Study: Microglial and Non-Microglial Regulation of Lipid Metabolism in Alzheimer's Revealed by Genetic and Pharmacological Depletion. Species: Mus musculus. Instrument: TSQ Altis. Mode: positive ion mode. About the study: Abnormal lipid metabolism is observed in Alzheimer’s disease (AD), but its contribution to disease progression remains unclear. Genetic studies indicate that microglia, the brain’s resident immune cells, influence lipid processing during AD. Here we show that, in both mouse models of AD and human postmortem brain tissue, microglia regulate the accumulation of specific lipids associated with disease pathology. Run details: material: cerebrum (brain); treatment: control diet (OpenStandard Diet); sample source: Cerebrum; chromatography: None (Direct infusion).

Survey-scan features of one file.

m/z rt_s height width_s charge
485.2 2 5.5e5 4 -
487.1 2 2.9e5 4 1
392.0 2 2.6e5 4 -
179.0 2 2.3e5 4 -
322.1 2 1.7e5 4 -
184.0 2 1.6e5 4 -
180.0 2 1.2e5 6 -
270.1 2 1.1e5 4 -
308.1 2 7.2e4 4 -
265.1 3 9.6e5 4 1
433.1 3 1.9e5 4 -
432.4 3 8.5e4 4 -
206.1 3 6.9e4 4 -
413.2 4 1.4e6 4 1
187.0 4 1.4e6 4 1
186.1 4 9.3e5 4 -
404.2 4 4.6e5 5 -
326.2 4 3.7e5 4 -
403.3 4 3.7e5 4 -
164.0 4 3.0e5 5 -
405.1 4 2.8e5 4 -
412.3 4 2.2e5 4 -
581.3 4 1.6e5 5 1
518.3 4 1.3e5 6 -
418.4 4 2.8e4 5 -
417.5 4 1.8e4 5 -
343.1 5 5.7e5 4 1
345.1 5 2.1e5 4 1
554.1 5 2.9e4 7 -
484.5 5 1.4e4 7 -
409.1 5 1.5e5 4 -
592.6 5 7.2e4 5 -
218.0 5 6.7e4 6 -
456.1 5 6.4e4 5 -
589.4 5 2.5e4 5 -
457.7 5 2.4e4 6 -
316.3 5 1.9e4 4 -
163.0 6 5.5e5 4 -
501.2 6 5.8e4 6 -
575.4 6 3.2e4 3 1
504.1 6 2.9e4 3 -
578.6 6 2.2e4 6 -
548.2 7 1.0e5 4 -
282.1 7 6.8e4 3 -
547.2 7 5.8e4 5 -
447.1 7 3.4e4 4 -
370.1 7 3.1e4 6 -
536.5 7 1.7e4 6 -
434.6 7 1.6e4 5 -
525.8 7 1.4e4 9 -
491.1 8 5.8e4 4 1
398.8 8 2.4e4 5 -
588.6 8 1.6e4 4 -
488.7 8 1.0e4 5 -
498.4 8 8.8e3 5 -
288.2 9 4.6e4 11 -
360.0 9 3.2e4 3 -
362.2 9 2.1e4 4 -
535.9 9 1.7e4 10 -
432.9 9 1.5e4 6 -
460.6 9 1.4e4 5 -
454.2 9 1.3e4 3 -
377.8 9 1.2e4 9 -
373.5 9 1.0e4 8 -
507.2 10 5.2e4 4 -
492.5 10 4.5e3 9 -
570.6 11 3.9e4 10 -
420.2 11 3.5e4 4 -
571.3 11 2.2e4 4 -
572.1 11 1.8e4 3 -
537.8 11 8.6e3 6 -
568.2 11 7.7e3 4 -
426.4 12 2.7e4 17 -
575.9 12 1.9e4 4 -
592.1 12 1.3e4 12 -
208.0 12 1.2e4 7 -
458.3 12 9.1e3 5 -
339.7 12 6.2e3 6 -
157.0 13 7.4e5 4 -
234.2 13 6.5e4 4 -
232.0 13 3.1e4 6 -
545.2 13 2.5e4 4 -
451.6 13 1.8e4 9 -
453.8 13 1.5e4 5 -
319.1 14 1.1e5 4 -
314.1 14 1.6e4 5 -
297.0 14 1.5e5 4 1
295.0 14 1.5e5 4 1
431.2 14 1.1e5 4 -
429.2 14 9.5e4 5 -
435.1 14 8.3e4 5 -
518.2 14 7.6e4 3 1
437.1 14 7.6e4 4 1
510.3 14 5.2e4 4 -
445.2 14 4.9e4 4 -
430.3 14 4.9e4 5 -
511.2 14 4.8e4 4 -
436.2 14 4.7e4 4 -
443.1 14 4.3e4 4 -
516.3 14 4.0e4 8 -
400.6 14 3.7e4 5 -
514.0 14 3.1e4 5 -
512.4 14 2.7e4 5 -
391.1 14 2.2e4 5 -
513.3 14 2.0e4 10 -
496.4 14 1.7e4 11 -
557.9 14 1.6e4 6 -
568.7 14 1.6e4 4 -
467.9 14 1.4e4 5 -
534.1 14 1.2e4 8 -
490.4 14 1.0e4 9 -
342.3 14 8.4e3 5 -
481.9 14 7.6e3 5 -
404.1 15 1.6e5 3 -
405.1 15 1.6e5 4 -
409.1 15 1.3e5 4 1
403.1 15 1.1e5 5 -
408.1 15 8.2e4 4 -
401.1 15 8.1e4 5 -
406.1 15 7.8e4 5 -
355.2 15 7.5e4 4 -
428.2 15 5.6e4 5 -
555.3 15 3.7e4 5 -
556.1 15 3.5e4 4 -
547.7 15 3.3e4 5 -
280.2 15 3.1e4 6 -
360.2 15 2.6e4 4 -
537.3 15 2.4e4 8 -
391.8 15 1.9e4 7 -
246.1 15 1.7e4 5 -
276.2 15 1.7e4 8 -
573.3 15 1.5e4 5 -
490.7 15 1.2e4 6 -
260.1 15 1.1e4 7 -
562.9 15 1.0e4 4 -
549.9 15 1.0e4 5 -
464.0 15 1.0e4 3 -
257.8 15 9.0e3 8 -
357.0 16 2.0e5 5 1
353.1 16 1.8e5 4 1
415.8 16 1.3e5 11 1
421.1 16 1.3e5 5 -
425.0 16 1.1e5 5 -
356.3 16 8.5e4 5 -
433.0 16 7.6e4 5 -
417.6 16 7.5e4 2 -
432.2 16 7.4e4 5 -
427.3 16 7.4e4 5 -
419.2 16 6.8e4 5 -
426.1 16 6.7e4 5 -
419.9 16 4.3e4 4 -
434.2 16 4.2e4 5 -
423.3 16 3.2e4 6 -
540.7 16 1.2e4 7 -
460.0 16 1.2e4 8 -
368.3 16 1.1e4 7 -
334.2 16 8.4e3 6 -
191.0 17 8.8e5 5 1
267.0 17 4.6e5 3 1
197.0 17 4.4e5 4 1
195.0 17 3.4e5 4 -
265.1 17 2.8e5 3 -
269.1 17 1.8e5 4 1
194.0 17 1.5e5 4 -
551.3 17 1.3e5 6 1
266.0 17 1.1e5 3 -
547.2 17 1.1e5 5 -
546.3 17 9.4e4 5 -
548.3 17 6.9e4 4 -
545.3 17 5.4e4 5 -
190.1 17 4.5e4 5 -
549.3 17 4.5e4 5 -
541.9 17 4.4e4 6 -
541.2 17 4.4e4 5 -
550.5 17 3.3e4 6 -
392.2 17 3.3e4 5 -
215.0 17 3.1e4 14 -
447.2 17 2.0e4 11 -
595.7 17 1.7e4 8 -
539.5 17 1.6e4 5 -
538.6 17 1.4e4 7 -
160.4 17 1.2e4 5 -
471.3 17 1.2e4 4 1
218.0 18 4.4e4 5 -
479.2 18 3.3e4 7 -
264.1 18 3.0e4 4 -
420.8 18 2.5e4 4 -
536.5 18 2.0e4 9 -
433.5 18 1.9e4 5 -
440.1 18 1.5e4 5 -
587.7 18 1.4e4 5 -
572.1 18 1.3e4 8 -
445.0 18 1.1e4 8 -
446.5 18 6.7e3 14 -
560.8 18 5.0e3 5 -
185.0 19 7.9e5 4 -
338.0 19 6.3e5 4 -
187.0 19 5.0e5 4 -
339.0 19 2.9e5 4 1
186.1 19 2.5e5 4 -
